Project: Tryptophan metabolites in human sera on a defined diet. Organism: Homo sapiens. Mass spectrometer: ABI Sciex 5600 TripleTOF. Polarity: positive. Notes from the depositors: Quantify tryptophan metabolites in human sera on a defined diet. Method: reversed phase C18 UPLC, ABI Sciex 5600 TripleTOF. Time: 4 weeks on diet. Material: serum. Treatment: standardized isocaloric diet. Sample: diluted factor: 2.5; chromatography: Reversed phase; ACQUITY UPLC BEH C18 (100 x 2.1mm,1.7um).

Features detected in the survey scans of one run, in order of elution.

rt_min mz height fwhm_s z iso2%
7.25 104.078 6.3e1 14 - -
7.25 146.073 6.1e1 14 - -
7.28 185.133 8.4e2 12 1 -
7.28 267.188 1.1e2 28 - -
7.36 253.170 7.5e2 14 - -
7.36 165.109 7.0e1 21 - -
7.40 284.086 9.0e2 7 - -
7.40 155.121 8.2e2 12 - -
7.40 109.110 7.1e2 9 - -
7.40 405.257 1.9e2 18 - -
7.40 251.155 1.8e2 25 - -
7.40 295.244 1.1e2 12 - -
7.40 183.158 8.7e1 25 - -
7.40 218.132 7.2e1 23 - -
7.40 160.979 5.9e1 18 - -
7.44 107.094 8.4e2 14 - -
7.44 151.089 7.9e2 14 - -
7.44 153.105 7.6e2 9 - -
7.44 318.112 7.2e2 9 - -
7.44 135.092 5.6e2 9 - -
7.44 111.090 5.0e2 18 - -
7.44 139.088 2.4e2 9 - -
7.44 91.061 2.3e2 11 - -
7.44 79.060 2.0e2 21 - -
7.44 93.077 2.0e2 16 - -
7.44 140.081 2.0e2 18 - -
7.44 281.167 7.2e1 30 - -
7.44 125.976 6.5e1 30 - -
7.48 413.321 6.4e2 18 - -
7.48 145.943 6.3e2 11 - -
7.48 289.090 6.0e2 11 - -
7.48 335.165 5.9e2 11 - -
7.48 301.182 4.4e2 21 - -
7.48 149.037 4.4e2 9 - -
7.48 139.124 4.4e2 9 - -
7.48 236.964 4.2e2 14 - -
7.48 196.153 3.9e2 14 - -
7.48 239.150 2.7e2 18 - -
7.48 201.133 2.6e2 16 - -
7.48 108.090 2.1e2 14 - -
7.48 282.200 1.8e2 18 - -
7.48 135.957 1.7e2 12 - -
7.48 239.185 1.5e2 18 - -
7.48 138.067 1.4e2 16 - -
7.48 99.052 1.4e2 16 - -
7.48 253.206 1.1e2 18 - -
7.48 136.124 9.6e1 14 - -
7.48 143.046 8.8e1 21 - -
7.48 171.097 8.0e1 21 - -
7.48 85.947 7.6e1 41 - -
7.48 113.069 7.4e1 39 - -
7.48 214.134 6.0e1 18 - -
7.51 332.092 6.8e2 9 - -
7.51 362.144 5.7e2 9 - -
7.51 83.055 5.5e2 7 - -
7.51 351.267 4.1e2 14 - -
7.51 237.135 2.6e2 18 - -
7.55 242.164 6.3e2 11 - -
7.55 293.174 5.1e2 16 - -
7.55 143.972 4.0e2 14 - -
7.55 351.194 3.4e2 18 - -
7.55 69.998 1.8e2 69 - -
7.55 99.957 1.7e2 14 - -
7.55 207.121 1.5e2 57 - -
7.55 128.981 1.4e2 48 - -
7.55 113.046 1.3e2 16 - -
7.59 226.166 5.4e2 9 - -
7.59 157.100 4.1e2 11 - -
7.59 177.106 1.8e2 16 - -
7.59 331.210 1.3e2 28 - -
7.59 270.309 1.0e2 16 - -
7.59 367.342 8.1e1 39 - -
7.63 362.265 6.0e2 12 - -
7.63 151.125 4.9e2 9 - -
7.63 123.127 4.0e2 11 - -
7.63 81.075 4.0e2 9 - -
7.63 133.113 3.6e2 11 - -
7.63 257.166 2.4e2 21 - -
7.63 250.167 2.1e2 12 - -
7.63 85.071 1.5e2 11 - -
7.63 279.190 1.2e2 16 - -
7.63 340.279 9.4e1 16 - -
7.63 165.144 7.4e1 16 - -
7.63 74.065 6.8e1 80 - -
7.67 123.091 8.7e2 23 - -
7.67 156.078 4.7e2 12 - -
7.67 241.168 3.6e2 9 - -
7.67 141.104 3.4e2 14 - -
7.67 95.093 2.6e2 14 - -
7.71 109.110 8.8e2 9 - -
7.71 155.121 5.7e2 9 - -
7.74 140.105 1.8e2 60 - -
7.74 205.144 1.6e2 12 - -
7.74 225.280 9.5e1 32 - -
7.74 91.512 9.5e1 41 - -
7.78 361.261 7.1e2 23 - -
7.78 339.276 2.8e2 18 - -
7.78 79.026 2.7e2 46 - -
7.78 263.155 2.6e2 14 - -
7.78 223.156 2.6e2 21 - -
7.78 183.096 2.0e2 21 - -
7.78 131.979 1.0e2 41 - -
7.78 172.993 9.9e1 14 - -
7.78 302.178 6.1e1 30 - -
7.82 479.339 7.0e2 11 - -
7.82 113.972 7.0e2 9 - -
7.82 115.974 6.9e2 14 - -
7.82 186.975 5.0e2 32 - -
7.82 185.135 4.8e2 9 - -
7.82 171.118 4.6e2 16 - -
7.82 480.342 4.2e2 7 - -
7.82 253.169 4.1e2 14 - -
7.82 185.110 3.9e2 14 - -
7.82 369.394 3.7e2 21 - -
7.82 359.248 3.6e2 14 - -
7.82 474.382 3.5e2 11 - -
7.82 157.983 3.4e2 9 - -
7.82 208.964 3.0e2 16 - -
7.82 126.971 3.0e2 48 - -
7.82 383.340 2.8e2 25 - -
7.82 353.358 2.7e2 25 - -
7.82 119.096 2.6e2 9 - -
7.82 178.141 2.6e2 16 - -
7.82 158.133 2.4e2 16 - -
7.82 171.165 2.0e2 34 - -
7.82 98.992 1.9e2 23 - -
7.82 209.138 1.9e2 21 - -
7.82 175.993 1.7e2 14 - -
7.82 305.191 1.7e2 34 - -
7.82 145.968 1.5e2 23 - -
7.82 90.514 1.5e2 30 - -
7.82 132.078 1.5e2 21 - -
7.82 84.051 1.5e2 53 - -
7.82 218.951 1.4e2 14 - -
7.82 104.016 1.3e2 23 - -
7.82 161.111 1.2e2 18 - -
7.82 102.099 9.7e1 51 - -
7.86 311.182 4.5e2 11 - -
7.86 239.154 3.8e2 11 - -
7.86 271.184 3.7e2 14 - -
7.86 172.150 1.9e2 23 - -
7.86 279.150 1.9e2 18 - -
7.90 121.111 3.6e2 11 - -
7.90 313.179 2.9e2 14 - -
7.90 157.137 2.5e2 25 - -
7.90 118.133 2.2e2 44 - -
7.90 201.131 2.1e2 14 - -
7.90 120.091 1.8e2 25 - -
7.90 97.963 1.7e2 23 - -
7.90 234.115 1.7e2 14 - -
7.90 413.314 1.6e2 23 - -
7.90 167.051 1.5e2 18 - -
7.90 186.240 1.5e2 16 - -
7.90 94.072 1.5e2 25 - -
7.90 97.108 1.3e2 11 - -
7.90 355.114 1.2e2 18 - -
7.90 188.072 1.2e2 28 - -
7.90 144.079 1.0e2 64 - -
7.90 154.982 9.3e1 44 - -
7.90 200.185 9.1e1 18 - -
7.90 265.172 8.7e1 11 - -
7.90 253.206 8.2e1 14 - -
7.90 155.098 8.0e1 14 - -
7.90 195.158 6.7e1 21 - -
7.90 158.169 5.6e1 18 - -
7.94 213.171 1.1e2 14 - -
7.94 181.102 9.1e1 37 - -
7.94 179.087 7.3e1 21 - -
7.94 109.074 6.1e1 16 - -
7.94 262.887 5.5e1 16 - -
7.97 229.166 3.7e2 16 - -
7.97 126.975 3.5e2 51 - -
7.97 173.096 3.0e2 46 - -
7.97 114.101 2.3e2 28 - -
7.97 400.338 1.9e2 7 - -
7.97 375.241 1.9e2 18 - -
7.97 279.190 1.6e2 34 - -
7.97 147.128 1.5e2 23 - -
7.97 279.124 1.4e2 39 - -
7.97 336.169 1.3e2 14 - -
7.97 371.358 1.2e2 51 - -
7.97 182.980 1.1e2 32 - -
7.97 222.139 1.0e2 16 - -
7.97 202.126 9.5e1 16 - -
7.97 184.904 8.3e1 23 - -
7.97 152.084 7.1e1 18 - -
7.97 115.949 6.9e1 39 - -
7.97 155.017 6.8e1 28 - -
7.97 303.918 6.3e1 25 - -
7.97 154.103 4.5e1 21 - -
7.97 81.944 4.1e1 16 - -
8.01 137.109 2.4e2 9 - -
8.01 223.118 1.2e2 21 - -
8.01 137.999 5.6e1 28 - -
8.01 245.104 5.1e1 16 - -
8.01 118.947 4.9e1 30 - -
8.05 405.294 8.4e2 14 1 -
8.05 109.110 6.0e2 9 - -
8.05 383.308 5.3e2 16 1 -
8.05 195.932 3.6e2 55 - -
8.05 149.074 2.5e2 14 - -
8.05 272.064 2.5e2 9 - -
8.05 126.981 2.1e2 18 - -
8.05 203.074 1.7e2 28 - -
8.05 269.162 1.7e2 18 - -
8.05 101.972 1.4e2 28 - -
8.05 147.058 1.3e2 28 - -
8.05 465.501 1.2e2 12 - -
8.05 110.969 1.1e2 44 - -
8.05 116.984 1.0e2 57 - -
8.05 113.117 9.5e1 25 - -
8.05 150.141 9.3e1 67 - -
8.05 125.975 8.5e1 18 - -
8.05 124.051 6.9e1 23 - -
8.05 132.114 6.6e1 21 - -
8.09 101.068 7.6e1 37 - -
8.09 68.998 5.0e1 25 - -
8.17 283.182 8.1e2 9 - -
8.17 153.141 7.0e2 14 - -
8.17 135.129 5.6e2 9 - -
8.17 139.088 3.7e2 14 - -
8.17 163.128 2.5e2 14 - -
8.20 177.108 9.3e2 9 - -
8.20 267.150 8.1e2 11 1 -
8.20 152.121 7.3e2 7 - -
8.20 227.152 5.8e2 9 1 -
8.20 311.182 4.6e2 14 - -
8.20 271.182 4.2e2 7 - -
8.20 222.169 4.0e2 11 - -
8.20 181.140 3.5e2 9 - -
8.20 107.094 1.9e2 11 - -
8.20 183.157 1.7e2 11 - -
8.20 199.117 1.5e2 53 - -
8.20 267.188 1.3e2 30 - -
8.20 200.092 1.1e2 18 - -
8.20 323.182 9.5e1 18 - -
8.20 191.954 9.3e1 32 - -
8.20 270.307 9.3e1 14 - -
8.20 258.916 8.2e1 46 - -
8.20 207.160 8.1e1 14 - -
8.20 163.091 8.0e1 39 - -
8.20 282.200 7.7e1 28 - -
8.20 185.943 6.7e1 25 - -
8.24 281.167 5.3e2 9 - -
8.24 133.113 3.5e2 14 - -
8.24 179.124 2.8e2 16 - -
8.24 259.181 2.5e2 9 - -
8.24 175.995 5.8e1 32 - -
8.24 145.000 5.6e1 14 - -
8.28 269.204 8.4e2 12 - -
8.28 287.218 7.9e2 14 - -
8.28 327.216 7.6e2 12 - -
8.28 101.948 1.2e2 16 - -
8.28 109.073 1.1e2 14 - -
8.28 160.981 8.1e1 12 - -
8.32 213.133 3.6e2 21 - -
8.32 444.369 1.8e2 18 - -
8.32 363.256 1.5e2 9 - -
8.32 167.934 1.1e2 53 - -
8.32 61.011 1.0e2 67 - -
8.32 128.081 9.5e1 53 - -
8.32 103.965 6.0e1 21 - -
8.32 102.961 4.7e1 14 - -
8.36 157.137 9.2e2 9 - -
8.36 121.111 8.7e2 11 - -
8.36 449.325 8.1e2 11 1 -
8.36 98.969 5.7e2 51 - -
8.36 205.107 3.4e2 30 - -
8.36 355.153 3.1e2 14 - -
8.36 427.340 2.7e2 16 - -
8.36 219.121 2.2e2 18 - -
8.36 111.126 2.1e2 16 - -
8.36 93.078 2.1e2 9 - -
8.36 97.072 1.9e2 21 - -
8.36 313.178 1.8e2 16 - -
8.36 81.075 1.5e2 12 - -
8.36 136.125 1.4e2 46 - -
8.36 225.173 1.2e2 21 - -
8.36 237.172 1.1e2 32 - -
8.36 137.074 1.1e2 16 - -
8.36 309.167 1.1e2 16 - -
8.36 107.959 1.0e2 41 - -
8.36 200.150 1.0e2 18 - -
8.36 172.009 9.9e1 28 - -
8.36 205.143 7.2e1 16 - -
8.36 85.947 6.9e1 53 - -
8.36 218.951 6.9e1 23 - -
8.40 117.945 7.0e2 53 - -
8.40 124.975 5.5e2 55 - -
8.40 256.219 3.3e2 25 - -
8.40 130.061 2.7e2 21 - -
8.40 223.121 1.7e2 18 - -
8.40 296.216 1.5e2 23 - -
8.40 221.177 1.3e2 23 - -
8.40 142.979 1.1e2 28 - -
8.40 225.984 8.1e1 25 - -
8.40 132.015 7.6e1 69 - -
8.40 116.080 6.8e1 25 - -
8.40 158.095 6.2e1 16 - -
8.40 121.076 5.9e1 23 - -
8.40 115.064 4.3e1 21 - -
8.43 194.135 8.7e2 9 - -
8.43 255.148 5.1e2 14 - -
8.43 249.137 4.9e2 11 - -
8.43 152.121 4.5e2 11 - -
8.43 191.125 4.2e2 9 - -
8.43 220.134 3.9e2 23 - -
8.43 100.964 3.7e2 14 - -
8.43 369.392 3.6e2 14 - -
8.43 185.111 3.3e2 14 - -
8.43 279.157 3.3e2 18 - -
8.43 209.138 3.1e2 14 - -
8.43 141.971 3.0e2 28 - -
8.43 125.108 2.5e2 11 - -
8.43 371.142 2.3e2 11 - -
8.43 309.260 2.2e2 9 - -
8.43 187.078 2.2e2 30 - -
8.43 171.095 2.1e2 16 - -
8.43 208.152 2.1e2 16 - -
8.43 110.017 1.8e2 9 - -
8.43 355.214 1.8e2 16 - -
8.43 53.847 1.8e2 32 - -
8.43 224.095 1.4e2 14 - -
8.43 175.129 1.4e2 14 - -
8.43 97.963 1.3e2 21 - -
8.43 144.115 1.3e2 32 - -
8.43 125.996 1.2e2 25 - -
8.43 383.341 1.2e2 14 - -
8.43 235.156 1.2e2 11 - -
8.43 133.942 1.1e2 18 - -
8.43 289.177 8.1e1 14 - -
8.43 52.021 6.8e1 16 - -
8.47 251.154 2.6e2 18 - -
8.47 471.375 1.6e2 7 - -
8.51 211.116 4.3e2 11 - -
8.51 195.142 6.0e1 28 - -
8.59 299.173 7.9e2 14 - -
8.59 328.218 7.1e2 14 - -
8.59 341.131 7.0e2 12 - -
8.59 493.357 3.6e2 14 - -
8.59 183.120 3.0e2 16 - -
8.59 463.305 1.5e2 14 - -
8.59 111.090 1.4e2 55 - -
8.59 234.009 1.0e2 30 - -
8.59 488.402 9.2e1 11 - -
8.59 161.110 5.1e1 23 - -
8.63 233.011 8.2e2 7 - -
8.63 268.024 4.2e2 7 - -
8.63 208.003 3.4e2 7 - -
8.63 180.005 3.3e2 7 - -
8.63 189.097 3.1e2 11 - -
8.63 259.972 2.8e2 7 - -
8.63 126.972 2.2e2 21 - -
8.66 107.094 7.4e2 16 - -
8.66 135.092 6.8e2 14 - -
8.66 143.119 6.5e2 7 - -
8.66 232.175 5.8e2 12 - -
8.66 193.141 4.9e2 12 - -
8.66 83.091 4.0e2 14 - -
8.66 367.343 7.1e1 23 - -
8.66 83.055 6.9e1 16 - -
8.70 195.157 4.8e2 11 - -
8.70 158.170 7.0e1 48 - -
8.70 177.144 6.3e1 14 - -
8.74 139.124 6.1e2 7 - -
8.74 200.185 5.3e2 9 - -
8.74 155.121 4.8e2 14 - -
8.74 210.170 3.8e2 7 - -
8.74 195.119 3.7e2 14 - -
8.74 375.280 2.9e2 18 - -
8.74 121.111 2.7e2 7 - -
8.74 163.127 1.9e2 16 - -
8.74 286.232 1.6e2 16 - -
8.74 353.292 1.1e2 21 - -
8.78 225.133 7.5e2 12 - -
8.78 189.131 5.3e2 12 - -
8.78 342.129 2.7e2 21 - -
8.78 282.203 2.2e2 9 - -
8.78 223.120 1.7e2 14 - -
8.78 220.202 1.7e2 18 - -
8.78 207.159 1.1e2 14 - -
8.78 223.086 6.4e1 34 - -
8.82 341.130 8.9e2 9 - -
8.82 153.105 6.5e2 9 - -
8.82 327.214 4.2e2 9 - -
8.82 143.120 3.8e2 9 - -
8.82 135.092 3.8e2 14 - -
8.82 287.216 2.5e2 18 - -
8.82 271.145 2.5e2 14 - -
8.82 293.168 2.5e2 32 - -
8.82 359.145 1.8e2 9 - -
8.82 56.014 4.4e1 30 - -
8.86 239.151 9.4e1 32 - -
8.86 268.131 6.4e1 37 - -
8.89 359.211 2.8e2 16 - -
8.89 169.139 2.6e2 9 - -
8.89 277.172 2.5e2 9 - -
8.89 151.125 2.1e2 9 - -
8.89 179.123 1.9e2 14 - -
8.89 170.134 1.9e2 23 - -
